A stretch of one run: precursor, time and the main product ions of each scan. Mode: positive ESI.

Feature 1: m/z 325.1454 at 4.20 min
307.2269 (999), 142.9888 (413), 284.0707 (179), 306.3467 (169), 279.3180 (167), 308.2883 (137), 265.2548 (131), 281.1920 (129), 289.2523 (127), 135.1404 (121), 252.1837 (118), 243.3021 (113), 131.1026 (94), 149.0382 (81), 147.1838 (81), 290.2772 (78), 189.2102 (73), 235.1804 (69), 268.1096 (68), 224.2529 (68), 280.2073 (67), 247.2321 (52)

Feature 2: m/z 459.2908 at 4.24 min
401.2204 (999), 295.1703 (778), 442.3033 (412), 400.4302 (136), 399.1744 (46), 240.9490 (44), 239.1487 (39), 440.9592 (31), 325.1771 (23)

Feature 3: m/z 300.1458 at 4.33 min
300.1460 (999), 239.2193 (37), 238.2193 (22), 268.2660 (20), 250.0362 (10), 290.7299 (9), 94.1099 (9), 237.7537 (9), 157.1338 (9), 254.2001 (9), 199.9131 (9)

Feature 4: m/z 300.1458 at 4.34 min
238.2551 (999), 268.2937 (146), 269.3145 (100), 283.2003 (78), 253.2259 (72), 199.0707 (64), 258.1535 (54), 109.1221 (53), 161.2003 (47), 217.0568 (28), 111.0298 (21)

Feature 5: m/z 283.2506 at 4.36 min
210.1945 (999), 265.2885 (638), 209.1819 (552), 247.1111 (125), 135.1247 (102), 237.2638 (88), 255.1874 (79), 165.1964 (69), 123.1047 (49), 187.1516 (42), 250.7900 (41), 219.2622 (39), 192.2073 (38), 205.2545 (21), 169.1501 (21)

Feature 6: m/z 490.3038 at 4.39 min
473.4224 (999), 432.3638 (535), 472.7126 (496), 404.9052 (485), 252.2958 (470), 455.7299 (445), 408.2201 (348), 471.7288 (316), 447.2852 (272), 382.2087 (269), 427.4113 (264), 405.9944 (263), 431.1758 (259), 369.2432 (201), 403.3436 (198), 307.1993 (155), 372.3823 (154), 481.5135 (143), 345.0121 (131), 429.9637 (120), 460.2542 (119), 312.1127 (113)

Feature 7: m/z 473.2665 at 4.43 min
415.2975 (999), 429.3741 (759), 391.2876 (549), 325.1290 (504), 455.8539 (461), 407.1141 (360), 246.2722 (323), 267.2431 (310), 395.3862 (255), 269.1054 (245), 412.2672 (245), 406.0490 (242), 372.3253 (233), 240.8025 (221), 413.0252 (208), 296.2893 (205), 432.3617 (197), 385.1367 (195), 397.2824 (193), 389.8867 (190), 360.8444 (174), 343.3887 (147)

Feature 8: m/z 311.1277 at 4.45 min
149.0605 (999), 311.1278 (325), 142.9394 (176)

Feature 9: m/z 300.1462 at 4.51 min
300.1458 (999), 239.2505 (62), 239.2227 (24), 238.2188 (17), 268.2662 (12), 282.2791 (7), 282.2455 (7), 219.8625 (7), 215.8518 (7), 132.1133 (7), 121.9374 (7), 97.9088 (7), 243.8446 (6), 138.8387 (6), 172.9621 (6)

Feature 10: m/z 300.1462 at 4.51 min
239.2576 (999), 238.2518 (500), 282.2833 (204), 193.2214 (85), 283.2000 (45), 241.0048 (37), 243.2089 (30), 121.0810 (25), 142.0441 (25)

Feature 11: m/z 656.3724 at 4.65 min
339.1670 (999), 598.2475 (808), 400.3610 (664), 355.2870 (545), 575.0356 (533), 563.8397 (488), 612.4382 (486), 620.5143 (434), 291.1378 (429), 584.9721 (397), 639.5507 (321), 638.3605 (320), 518.4721 (297), 435.5020 (292), 396.7325 (281), 420.3354 (257), 512.0898 (252), 600.2615 (252), 574.1971 (245), 533.5866 (241), 621.3459 (236), 597.1040 (231)

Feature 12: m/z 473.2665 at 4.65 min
415.3393 (999), 455.3577 (972), 456.4369 (442), 241.0569 (434), 386.2098 (304), 344.1358 (300), 321.1957 (296), 371.2153 (275), 361.1823 (256), 429.2680 (246), 409.0870 (232), 414.7006 (216), 383.4017 (205), 373.2769 (204), 439.0735 (203), 333.2927 (157), 390.1122 (148), 212.1775 (145), 227.1442 (135), 262.9220 (135), 378.1191 (132), 331.1692 (129)

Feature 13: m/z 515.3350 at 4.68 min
377.3519 (999), 497.5604 (284), 496.4987 (248), 357.2962 (218), 457.4940 (165), 455.1145 (112), 499.1585 (112), 456.7031 (102), 503.0576 (101), 471.1514 (78), 416.4311 (47), 307.1352 (45), 433.0658 (43), 273.2750 (39), 290.2105 (39), 431.0818 (38), 341.2671 (37), 395.1184 (37), 291.1364 (35), 498.3597 (35), 317.2149 (35), 459.3140 (34)

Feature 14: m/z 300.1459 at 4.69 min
300.1456 (999), 239.2489 (15), 133.0653 (14), 282.2451 (11), 239.2204 (9), 209.7721 (8), 268.2650 (7), 195.8799 (7), 195.8615 (7), 269.2693 (7)

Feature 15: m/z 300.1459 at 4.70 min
282.3169 (999), 283.3165 (321), 268.3250 (257), 240.3007 (226), 269.2412 (217), 258.2612 (107), 206.1549 (70), 256.0485 (70), 257.2090 (63), 139.1360 (59), 112.1241 (50), 265.1654 (39), 199.1836 (39), 217.2641 (37), 123.9602 (36), 264.2883 (36), 105.0905 (34), 253.2930 (29), 252.2939 (29), 90.0844 (27), 85.0583 (24), 229.2405 (22)

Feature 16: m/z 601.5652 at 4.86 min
301.3710 (999), 584.4033 (249), 519.0963 (196), 583.2784 (101), 540.3657 (98), 558.2260 (86), 542.2259 (83), 144.0645 (77), 371.2753 (74), 541.2079 (66), 533.5963 (55), 413.1867 (52), 569.7954 (48), 240.2851 (48), 517.2283 (45), 520.6136 (45), 485.1654 (45), 251.7469 (44), 296.0681 (43), 544.3779 (40), 565.4579 (39), 572.5505 (35)

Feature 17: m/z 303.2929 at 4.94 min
242.2399 (999), 303.2910 (366), 241.2367 (292), 240.2328 (135), 220.9719 (22)

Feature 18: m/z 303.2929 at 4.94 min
241.2679 (999), 242.2427 (390), 240.2760 (220)

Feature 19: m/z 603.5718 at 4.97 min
302.3554 (999), 303.2476 (586), 586.3257 (404), 584.3652 (326), 524.9408 (301), 543.2111 (257), 545.1467 (249), 240.2213 (236), 345.2291 (231), 521.1379 (222), 465.7172 (179), 585.4387 (118), 436.1816 (110), 529.4019 (109), 325.1122 (102), 486.1528 (92), 392.9685 (91), 421.2675 (89), 153.1255 (80), 487.2370 (78), 505.4641 (78), 189.0226 (76)

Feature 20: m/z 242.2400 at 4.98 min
183.2218 (999), 224.1955 (316), 83.0579 (65), 70.0515 (54), 95.0456 (37)

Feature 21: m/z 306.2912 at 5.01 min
289.2164 (999), 288.2062 (683), 244.2848 (474), 261.1421 (400), 137.1662 (313), 245.2890 (295), 207.2145 (260), 208.1100 (186), 270.2727 (138), 164.2103 (87), 172.1562 (78), 253.2727 (74), 83.0334 (65), 201.2469 (60), 278.2923 (56)

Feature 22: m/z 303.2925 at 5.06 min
242.2399 (999), 303.2923 (463), 241.2370 (300), 240.2339 (139)

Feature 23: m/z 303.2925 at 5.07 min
241.3218 (999), 242.2965 (303), 240.2995 (206)

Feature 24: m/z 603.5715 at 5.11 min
302.2209 (999), 303.2393 (553), 586.5719 (461), 301.2344 (449), 265.2499 (381), 323.2758 (327), 240.8461 (277), 525.3528 (201), 585.4697 (198), 465.4062 (189), 451.4065 (175), 595.0429 (173), 529.6017 (161), 421.5145 (131), 294.8001 (130), 360.9771 (127), 521.2067 (80), 354.3179 (76), 523.1440 (74), 543.6534 (74), 365.6738 (73), 438.3373 (71)

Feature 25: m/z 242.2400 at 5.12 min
225.2176 (999), 185.8427 (784), 110.1331 (381), 207.1871 (326), 109.1254 (140)

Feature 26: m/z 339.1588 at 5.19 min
339.1591 (999), 142.9392 (647), 265.2515 (16), 247.2438 (15)

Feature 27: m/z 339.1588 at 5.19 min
142.9819 (999), 321.3366 (698), 302.3351 (470), 265.2670 (348), 278.3326 (259), 303.2911 (134), 135.1563 (115), 109.1273 (105), 169.0766 (93), 81.0679 (86), 139.1720 (64), 95.1169 (58), 82.8736 (56), 265.9047 (52), 223.1663 (50), 213.2654 (49), 250.2420 (48), 79.0371 (42), 97.1177 (39), 185.2113 (37), 205.2026 (29), 221.1389 (27)

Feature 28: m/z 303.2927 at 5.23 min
242.2341 (999), 241.2262 (589), 240.2351 (191)

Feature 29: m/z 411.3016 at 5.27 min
117.0602 (999), 353.2985 (178), 393.4617 (166), 308.2300 (103), 323.2200 (82), 394.3650 (78), 271.1704 (59), 175.1292 (55), 237.2029 (43), 318.1647 (39), 392.8501 (39), 351.1539 (38), 307.2735 (34), 281.2444 (32), 254.2302 (28), 325.9096 (28), 293.3491 (27), 402.3503 (26), 369.2540 (24), 376.2520 (22), 201.2092 (22), 223.2097 (21)

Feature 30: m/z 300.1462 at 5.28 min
300.1461 (999), 268.2669 (13), 226.2026 (9), 90.9797 (7), 118.0873 (7), 146.0686 (6), 112.8861 (6)

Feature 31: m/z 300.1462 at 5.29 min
283.2826 (999), 254.1973 (759), 99.1144 (434), 118.0854 (247), 188.1935 (233), 72.0827 (201), 257.3147 (146), 269.1113 (111), 151.1598 (109), 242.1892 (100), 241.1720 (81), 155.1780 (75), 197.2195 (74), 214.1717 (70), 124.9727 (65), 255.7251 (61), 199.1037 (40), 259.1219 (36), 239.1041 (30)

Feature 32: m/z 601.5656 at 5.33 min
584.5005 (999), 543.2422 (323), 415.3009 (203), 583.1453 (164), 517.0816 (155), 236.8783 (148), 413.3792 (141), 519.1501 (124), 409.7810 (112), 541.3442 (105), 467.1918 (102), 542.0505 (100), 507.3029 (99), 483.1458 (98), 575.2974 (97), 295.0865 (95), 223.2243 (92), 557.4330 (83), 339.2060 (77), 240.2805 (75), 401.1565 (75), 577.5264 (75)

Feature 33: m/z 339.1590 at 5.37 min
142.9393 (999), 339.1594 (831), 303.2904 (32), 302.2849 (27), 95.0859 (21)

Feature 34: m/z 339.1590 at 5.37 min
302.3665 (999), 142.8461 (901), 321.3450 (594), 265.3023 (562), 303.3224 (238), 247.2479 (113), 293.3494 (109), 135.1399 (105), 123.1433 (98), 95.0983 (96), 109.0830 (85), 249.2914 (79), 137.0135 (64), 280.2319 (62), 320.3804 (52), 86.1077 (50), 296.1560 (42), 197.0959 (42), 173.0745 (39), 280.9832 (38), 270.1923 (37), 139.1410 (33)

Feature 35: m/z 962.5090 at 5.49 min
614.2358 (999), 877.4675 (847), 924.1445 (799), 944.4068 (555), 629.1932 (499), 886.3979 (485), 904.4344 (455), 808.4654 (354), 880.3732 (310), 832.4766 (300), 718.5881 (293), 836.2245 (292), 646.3990 (273), 707.0507 (191), 699.2708 (165), 493.2731 (156), 926.4641 (153), 913.0977 (129), 846.5789 (111), 776.7297 (84), 828.8237 (49), 400.3190 (47)

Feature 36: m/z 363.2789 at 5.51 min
302.1851 (999), 327.2697 (415), 266.2550 (250), 195.1013 (185), 133.0277 (63), 89.0482 (58), 257.2521 (35), 247.1100 (22)

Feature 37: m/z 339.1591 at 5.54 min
142.9738 (999), 321.2373 (860), 302.3221 (352), 277.2515 (272), 278.1814 (254), 265.3315 (199), 283.3114 (103), 309.8276 (101), 147.1279 (73), 322.3978 (72), 297.2867 (70), 263.3268 (69), 229.1353 (64), 123.0686 (60), 153.1602 (60), 219.1923 (58), 121.0626 (56), 324.2235 (55), 307.1091 (55), 114.0991 (50), 109.0939 (48), 241.3050 (43)

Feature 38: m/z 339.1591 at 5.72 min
142.9660 (999), 321.3605 (601), 322.3943 (87), 251.2650 (85), 304.2903 (81), 95.1226 (74), 239.0507 (65), 281.2489 (64), 207.1713 (55), 191.2357 (54), 295.8166 (50), 88.0384 (40), 79.0380 (39), 209.1797 (39), 121.1074 (37), 201.0186 (33), 97.0810 (32), 177.1648 (31), 181.1348 (31), 162.9617 (29), 141.1201 (29), 268.2601 (28)

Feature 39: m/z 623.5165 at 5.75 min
271.2756 (999), 240.2334 (168), 135.0811 (154), 227.0841 (133), 228.0873 (59), 136.0847 (50), 420.2292 (31), 254.2485 (21)

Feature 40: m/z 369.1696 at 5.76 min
351.4109 (999), 327.1698 (794), 310.2972 (511), 333.3063 (304), 352.4269 (259), 243.2676 (227), 83.0229 (210), 113.1284 (201), 207.1953 (193), 189.1459 (185), 350.3547 (184), 231.0856 (168), 323.2953 (161), 278.2716 (159), 147.1190 (152), 88.0133 (137), 287.1596 (134), 325.1568 (131), 198.1859 (126), 161.1685 (117), 289.2088 (108), 283.2415 (101)

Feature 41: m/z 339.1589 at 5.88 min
142.9379 (999), 321.3959 (303), 303.3643 (84), 267.3323 (41), 320.3657 (36), 330.3034 (28), 269.0014 (23), 149.1451 (22), 305.3567 (20), 151.0975 (20), 246.2975 (20)

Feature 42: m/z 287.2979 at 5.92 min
287.2975 (999), 242.2397 (237), 241.2367 (222), 240.2330 (22), 177.0687 (6)

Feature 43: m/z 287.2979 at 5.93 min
241.2859 (999), 242.2951 (198), 240.2888 (145)

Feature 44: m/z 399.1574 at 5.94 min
232.2016 (999), 299.1491 (534), 199.0445 (103)

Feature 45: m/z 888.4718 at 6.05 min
493.3392 (999), 703.4805 (519), 777.4490 (461), 830.2926 (421), 803.3240 (270), 737.3044 (173), 870.3820 (141), 762.3809 (127), 719.1404 (114), 419.3812 (87), 743.4379 (84), 806.4305 (83), 831.1876 (81), 871.5083 (79), 702.1738 (77), 776.1901 (76), 821.0251 (76), 834.5256 (65), 785.2363 (65), 735.4218 (61), 609.2689 (60), 736.4642 (56)

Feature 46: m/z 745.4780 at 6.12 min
685.5341 (999), 686.4832 (974), 687.3690 (717), 475.1493 (452), 541.4738 (323), 413.2853 (243), 446.4489 (209), 183.9973 (208), 385.2530 (202), 657.4825 (199), 727.5275 (198), 460.2220 (198), 533.1357 (176), 384.2055 (171), 268.0279 (159), 457.0349 (138), 590.5558 (137), 397.4147 (131), 353.1970 (131), 492.3300 (130), 535.0881 (128), 474.0521 (125)

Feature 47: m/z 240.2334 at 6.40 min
86.0919 (999), 164.1156 (655), 223.2798 (622), 134.1568 (483), 182.2308 (251), 113.1545 (202), 100.1205 (155), 151.1283 (128), 147.9626 (115), 152.1448 (103), 142.0711 (50)

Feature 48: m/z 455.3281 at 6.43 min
397.2564 (999), 117.0767 (285), 437.4073 (92), 317.3084 (82), 315.2352 (79), 438.3581 (61), 394.7242 (47), 348.9142 (46), 402.3322 (36), 318.1315 (32), 436.6684 (29), 316.2966 (28)

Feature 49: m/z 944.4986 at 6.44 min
927.6777 (999), 927.0372 (480), 909.4798 (320), 929.8206 (242), 759.6242 (109), 801.5453 (99), 888.4862 (95), 777.5796 (87), 862.5482 (60), 647.2787 (59), 895.6075 (58), 886.8226 (56), 859.3819 (54), 475.2932 (53), 609.5517 (52), 737.1818 (52), 624.5140 (51), 910.1077 (50), 698.5571 (49), 731.6373 (47), 493.2863 (46), 643.9695 (43)

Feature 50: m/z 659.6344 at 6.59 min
329.3037 (999), 641.4915 (776), 577.2880 (771), 642.4632 (742), 578.3067 (422), 600.4122 (417), 473.1301 (410), 318.3314 (318), 395.2074 (295), 268.2197 (288), 445.2057 (284), 405.0092 (219), 446.2613 (217), 601.2971 (212), 545.0534 (211), 516.3353 (200), 574.2859 (181), 624.6829 (143), 525.5034 (140), 265.1791 (139), 449.2584 (139), 302.2174 (137)

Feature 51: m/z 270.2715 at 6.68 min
211.2403 (999), 97.1280 (192), 157.1852 (139), 194.2179 (91), 194.9172 (87), 167.9457 (70), 183.1771 (62), 86.0986 (44), 137.1757 (27)

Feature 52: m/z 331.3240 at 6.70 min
270.2711 (999), 269.2680 (375), 268.2646 (137), 115.0870 (100), 116.0904 (60), 242.2401 (53), 147.1134 (37), 131.0902 (24), 240.2336 (20)

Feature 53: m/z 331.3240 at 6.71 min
269.3200 (999), 270.3076 (215), 268.3350 (153), 115.1043 (34), 241.2459 (29), 116.1054 (20)

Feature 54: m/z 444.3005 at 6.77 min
427.3886 (999), 364.3539 (190), 317.2141 (121), 421.9031 (114), 435.7691 (110), 426.3255 (106), 363.2421 (103), 386.3382 (99), 409.2985 (95), 338.6989 (91), 125.0326 (73), 318.2559 (61), 365.1175 (58), 408.3104 (56), 425.3942 (55), 340.1142 (49), 176.1506 (48), 102.1269 (45), 180.0490 (43), 429.1875 (42), 388.3715 (41), 311.3027 (41)

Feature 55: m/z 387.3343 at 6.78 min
329.3616 (999), 312.3580 (340), 369.2512 (217), 218.2387 (150), 143.1677 (82), 185.1411 (61), 370.2883 (49), 157.0794 (39), 328.3404 (38), 279.2924 (35), 378.7619 (32), 199.1637 (32), 295.3400 (27), 289.1233 (26), 233.2857 (24), 342.4241 (23), 200.2074 (22), 106.0559 (20), 288.2068 (20)

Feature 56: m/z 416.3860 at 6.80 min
329.3181 (999), 399.3895 (310), 398.3907 (212), 375.3422 (92), 355.4258 (87), 358.3517 (67), 122.0601 (57), 328.0818 (57), 315.2081 (43), 317.1953 (43), 407.3517 (42), 346.2767 (42), 357.1385 (41), 370.3129 (38), 251.2044 (30), 330.2430 (26), 367.3557 (24), 363.3379 (24), 380.2608 (23), 111.0386 (21), 339.4030 (21)

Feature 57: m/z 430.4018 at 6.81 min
102.1325 (999), 412.4005 (878), 342.1434 (596), 372.3072 (397), 342.9878 (380), 345.2600 (261), 370.4157 (252), 413.3902 (201), 360.3023 (126), 341.1529 (112), 386.4449 (98), 318.8348 (96), 295.3106 (90), 402.2223 (90), 131.0653 (89), 120.8829 (81), 374.3258 (79), 257.2415 (76), 357.3313 (75), 126.0854 (75), 320.9505 (72), 348.3255 (64)

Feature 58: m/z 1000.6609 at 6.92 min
913.7157 (999), 895.7467 (795), 942.5242 (621), 915.3906 (501), 920.5971 (362), 874.7678 (324), 982.2682 (321), 922.0943 (294), 959.9355 (258), 684.3893 (243), 636.5140 (238), 877.7767 (227), 833.5697 (222), 772.5055 (215), 685.6470 (205), 918.4150 (197), 267.1089 (186), 940.5164 (178), 557.2496 (173), 541.4656 (170), 912.1915 (163), 937.7015 (160)

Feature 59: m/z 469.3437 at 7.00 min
411.3329 (999), 117.1198 (317), 452.4121 (218), 451.2125 (213), 331.2174 (171), 409.3326 (145), 329.2479 (53), 297.1186 (45), 387.2188 (44), 411.9901 (40), 408.2254 (37), 446.8995 (33), 284.1604 (31), 330.1969 (30), 348.7077 (30), 460.8236 (27), 453.0347 (25), 353.2418 (24), 315.1938 (23), 417.4634 (20)

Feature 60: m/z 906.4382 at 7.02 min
703.4016 (999), 511.2098 (815), 795.4837 (366), 889.9475 (300), 824.2978 (226), 728.3890 (208), 847.3722 (168), 602.4527 (166), 569.5286 (164), 888.8104 (159), 792.6111 (135), 848.5865 (135), 876.3985 (122), 419.3860 (114), 227.1487 (106), 397.2576 (106), 562.1953 (100), 678.3740 (97), 470.1510 (94), 641.0084 (85), 229.2490 (82), 821.3676 (78)

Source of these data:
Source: Homo sapiens
MS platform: LTQ Orbitrap Velos
Time: 48 h
Material: cells
Treatment: viral protein M plasmid
Strain: HEK293T
Study: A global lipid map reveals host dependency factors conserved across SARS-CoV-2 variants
